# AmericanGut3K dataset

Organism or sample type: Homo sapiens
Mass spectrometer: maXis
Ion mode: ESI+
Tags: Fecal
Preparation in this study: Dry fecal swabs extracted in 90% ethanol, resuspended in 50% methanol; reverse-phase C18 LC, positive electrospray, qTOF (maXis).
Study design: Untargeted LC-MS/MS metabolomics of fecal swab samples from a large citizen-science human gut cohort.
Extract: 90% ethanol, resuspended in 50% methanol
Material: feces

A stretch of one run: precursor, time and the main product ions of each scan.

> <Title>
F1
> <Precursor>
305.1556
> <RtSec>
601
257.075 6%
263.834 6%
302.018 6%
303.156 11%
303.299 7%
305.157 100%

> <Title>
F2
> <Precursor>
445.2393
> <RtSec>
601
81.069 4%
105.069 4%
160.104 4%
165.088 3%
195.032 4%
307.292 3%
341.181 3%
388.151 3%
399.257 3%
400.235 7%
427.215 3%
439.659 3%
443.260 6%
443.300 32%
443.333 18%
445.240 100%

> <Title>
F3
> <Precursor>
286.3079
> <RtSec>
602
90.975 5%
136.117 5%
231.137 5%
286.311 100%

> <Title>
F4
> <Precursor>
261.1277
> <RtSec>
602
90.972 5%
187.111 7%
205.154 8%
259.275 9%
261.130 100%

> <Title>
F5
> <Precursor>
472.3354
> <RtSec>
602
133.085 39%
232.141 44%
243.769 36%
294.314 42%
339.174 33%
358.056 36%
421.442 100%
428.253 67%
440.086 38%
461.261 50%
469.340 52%
470.352 28%
470.431 41%

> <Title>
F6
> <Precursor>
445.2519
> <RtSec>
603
110.104 12%
177.091 13%
180.108 17%
189.175 15%
226.109 21%
341.191 16%
345.277 13%
353.231 12%
381.220 12%
401.228 16%
424.984 9%
441.424 16%
442.285 19%
442.427 19%
443.324 100%

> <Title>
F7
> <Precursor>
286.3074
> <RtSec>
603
85.102 6%
191.927 6%
194.867 5%
263.899 6%
268.061 5%
286.309 100%

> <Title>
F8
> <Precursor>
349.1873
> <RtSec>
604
181.948 48%
347.167 100%
347.345 27%

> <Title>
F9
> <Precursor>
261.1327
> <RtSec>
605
142.093 9%
153.050 10%
188.072 5%
219.128 7%
228.892 9%
261.131 100%

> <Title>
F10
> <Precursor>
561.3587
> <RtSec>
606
87.043 7%
109.101 4%
124.081 5%
135.109 5%
182.109 6%
194.184 5%
237.182 4%
283.231 5%
391.851 4%
401.225 4%
485.526 5%
493.040 4%
515.315 11%
516.329 5%
546.519 8%
558.304 5%
558.397 5%
558.499 5%
559.014 4%
559.332 8%
559.385 100%
559.512 20%

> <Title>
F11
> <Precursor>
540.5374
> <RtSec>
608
82.071 9%
145.095 10%
203.117 7%
230.073 6%
256.256 15%
266.286 10%
282.281 19%
284.296 51%
302.300 6%
327.117 9%
480.381 10%
486.051 9%
521.654 7%
522.522 68%
523.435 7%
523.529 32%
536.876 8%
537.248 7%
537.442 9%
538.316 11%
538.503 7%
540.535 100%

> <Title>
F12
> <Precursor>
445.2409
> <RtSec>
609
87.081 9%
117.090 8%
151.151 5%
153.040 7%
193.092 10%
210.110 6%
273.171 7%
399.237 24%
427.213 5%
442.375 4%
443.122 4%
443.300 42%
445.241 100%

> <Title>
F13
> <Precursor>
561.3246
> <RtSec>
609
81.070 4%
90.061 6%
124.087 13%
226.143 6%
311.299 6%
333.244 4%
396.478 8%
457.273 3%
458.282 6%
469.313 3%
484.767 8%
514.308 4%
515.313 30%
541.356 5%
557.037 4%
558.402 7%
558.456 5%
558.499 4%
559.301 4%
559.379 100%
559.498 12%
561.327 73%

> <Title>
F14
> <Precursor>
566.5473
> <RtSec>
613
99.079 10%
132.101 8%
140.118 7%
211.206 7%
242.285 16%
266.288 32%
267.291 7%
283.272 11%
284.298 33%
302.303 10%
309.211 7%
309.322 8%
378.285 7%
397.086 7%
524.399 10%
548.540 40%
549.544 34%
551.554 10%
563.323 7%
564.377 8%
564.484 7%
566.548 100%

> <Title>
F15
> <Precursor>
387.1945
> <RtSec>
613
136.119 7%
202.134 5%
283.143 4%
295.195 5%
299.052 5%
322.315 6%
339.077 6%
341.180 6%
371.213 4%
385.175 6%
385.250 21%
387.198 100%

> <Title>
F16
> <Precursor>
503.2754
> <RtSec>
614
117.959 7%
171.135 6%
243.120 6%
265.186 11%
341.207 8%
399.233 8%
430.383 10%
437.963 5%
458.282 10%
501.369 5%
503.278 100%

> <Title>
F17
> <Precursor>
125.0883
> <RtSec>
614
107.053 28%
115.969 13%
125.086 100%

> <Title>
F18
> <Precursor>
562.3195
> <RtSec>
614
132.099 10%
149.134 10%
163.093 8%
197.151 9%
219.801 13%
221.842 13%
227.198 10%
279.232 20%
282.093 9%
457.288 11%
515.324 20%
515.501 9%
516.341 19%
533.327 9%
559.378 100%
559.458 25%
559.512 29%
560.309 17%
560.382 87%
560.479 10%
560.518 20%
562.326 66%

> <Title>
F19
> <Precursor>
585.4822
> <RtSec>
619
127.116 14%
171.138 8%
215.811 13%
271.244 11%
283.268 23%
284.159 11%
287.230 9%
404.418 7%
427.261 9%
443.338 11%
505.053 8%
521.447 11%
564.541 7%
565.903 6%
577.641 6%
582.368 20%
582.460 8%
582.865 10%
583.344 9%
583.390 7%
583.471 9%
585.482 100%

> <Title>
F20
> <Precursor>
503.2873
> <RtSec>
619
93.069 5%
213.765 5%
299.055 5%
353.233 4%
357.204 7%
415.234 5%
445.213 4%
457.280 10%
458.279 16%
487.460 7%
500.345 3%
501.325 5%
501.359 8%
501.400 7%
503.280 100%

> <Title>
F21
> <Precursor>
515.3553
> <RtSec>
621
82.944 6%
311.116 3%
455.399 3%
470.302 4%
473.994 7%
512.414 3%
512.503 6%
513.272 3%
513.335 4%
513.374 5%
515.358 100%

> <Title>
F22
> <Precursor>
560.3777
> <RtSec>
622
95.091 14%
111.114 23%
195.134 14%
207.168 16%
245.229 17%
250.134 14%
261.214 17%
265.248 14%
281.245 13%
282.276 31%
299.954 17%
348.187 17%
381.279 14%
457.293 17%
479.334 18%
545.481 18%
546.517 17%
548.808 17%
556.561 14%
557.402 16%
558.388 18%
560.380 100%

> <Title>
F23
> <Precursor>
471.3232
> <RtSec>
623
169.101 54%
180.082 48%
181.155 72%
349.163 54%
357.114 65%
423.332 48%
427.253 96%
469.220 41%
469.250 37%
469.329 100%
469.447 46%

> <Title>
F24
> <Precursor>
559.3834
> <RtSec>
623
97.102 6%
183.056 6%
203.129 12%
253.097 6%
263.239 7%
276.159 7%
457.269 12%
481.264 5%
511.396 4%
515.326 15%
540.352 4%
544.456 5%
548.518 5%
556.117 6%
556.572 4%
559.384 100%

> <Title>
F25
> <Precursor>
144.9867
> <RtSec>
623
80.941 2%
116.971 4%
121.966 100%
131.964 21%
133.958 6%
144.983 26%

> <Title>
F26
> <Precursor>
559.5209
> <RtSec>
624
97.099 4%
116.956 6%
193.165 4%
199.170 3%
204.131 3%
211.170 3%
263.234 4%
272.990 4%
299.146 4%
345.357 4%
438.743 4%
457.266 5%
479.337 4%
481.206 4%
487.964 4%
515.334 7%
556.356 4%
556.420 9%
557.375 4%
557.441 7%
557.528 4%
559.517 100%

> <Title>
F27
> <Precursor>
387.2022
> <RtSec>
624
175.093 7%
203.103 6%
217.080 5%
341.194 23%
355.242 6%
356.710 5%
371.115 4%
385.258 13%
387.201 100%

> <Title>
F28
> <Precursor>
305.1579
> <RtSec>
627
236.996 7%
248.248 7%
253.955 7%
260.105 9%
305.157 100%

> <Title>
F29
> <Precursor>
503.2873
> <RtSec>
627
84.077 8%
113.133 7%
288.275 6%
299.141 4%
359.251 4%
399.235 3%
437.197 3%
457.274 9%
485.334 6%
501.336 11%
501.386 5%
503.281 100%

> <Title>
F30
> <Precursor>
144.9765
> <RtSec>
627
116.975 3%
117.981 5%
121.966 100%
126.967 6%
131.960 18%

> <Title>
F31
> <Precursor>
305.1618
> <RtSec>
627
91.053 85%
113.053 91%
119.956 70%
286.307 100%

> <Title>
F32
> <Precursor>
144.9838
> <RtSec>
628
117.949 3%
121.965 100%
131.961 30%
144.980 30%

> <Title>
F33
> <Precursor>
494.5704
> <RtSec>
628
147.121 6%
175.140 5%
179.140 6%
184.957 10%
187.038 6%
191.111 11%
215.018 6%
270.221 6%
331.217 7%
334.807 4%
392.659 5%
395.336 4%
397.806 4%
435.345 4%
492.304 4%
492.349 7%
492.443 5%
494.569 100%

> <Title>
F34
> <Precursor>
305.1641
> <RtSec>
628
217.111 78%
242.095 100%
261.898 89%
297.723 81%
303.108 43%
303.154 89%
303.299 54%

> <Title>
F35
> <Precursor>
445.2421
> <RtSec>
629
95.085 6%
97.067 10%
377.164 5%
398.247 8%
399.225 25%
399.269 7%
399.863 9%
425.316 5%
438.317 8%
443.296 24%
443.336 6%
443.443 8%
445.242 100%

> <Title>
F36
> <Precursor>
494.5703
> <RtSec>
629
95.088 3%
111.114 10%
236.120 5%
267.175 6%
269.241 4%
283.212 6%
344.940 7%
379.325 7%
383.291 5%
435.364 5%
437.234 6%
442.450 4%
453.339 6%
457.333 5%
473.040 5%
484.280 5%
486.700 5%
491.298 4%
491.810 5%
492.283 4%
492.479 5%
494.566 100%

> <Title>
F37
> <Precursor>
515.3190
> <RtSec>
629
89.062 46%
139.071 50%
159.953 96%
161.135 62%
165.088 52%
230.112 52%
245.187 46%
338.120 38%
411.282 32%
469.311 100%
479.311 44%
512.356 48%
512.401 42%
513.222 36%

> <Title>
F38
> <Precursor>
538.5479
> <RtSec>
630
118.062 3%
120.092 2%
121.106 3%
223.060 2%
256.260 2%
281.292 20%
282.280 100%
283.286 16%
284.261 3%
299.308 23%
310.306 3%
310.336 3%
500.987 2%
535.322 4%

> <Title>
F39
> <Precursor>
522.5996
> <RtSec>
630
133.082 9%
198.108 6%
205.178 8%
370.118 4%
400.086 4%
439.193 5%
479.310 6%
503.305 4%
519.258 7%
519.376 5%
519.411 7%
520.257 5%
520.314 8%
520.520 4%
520.965 7%
522.599 100%
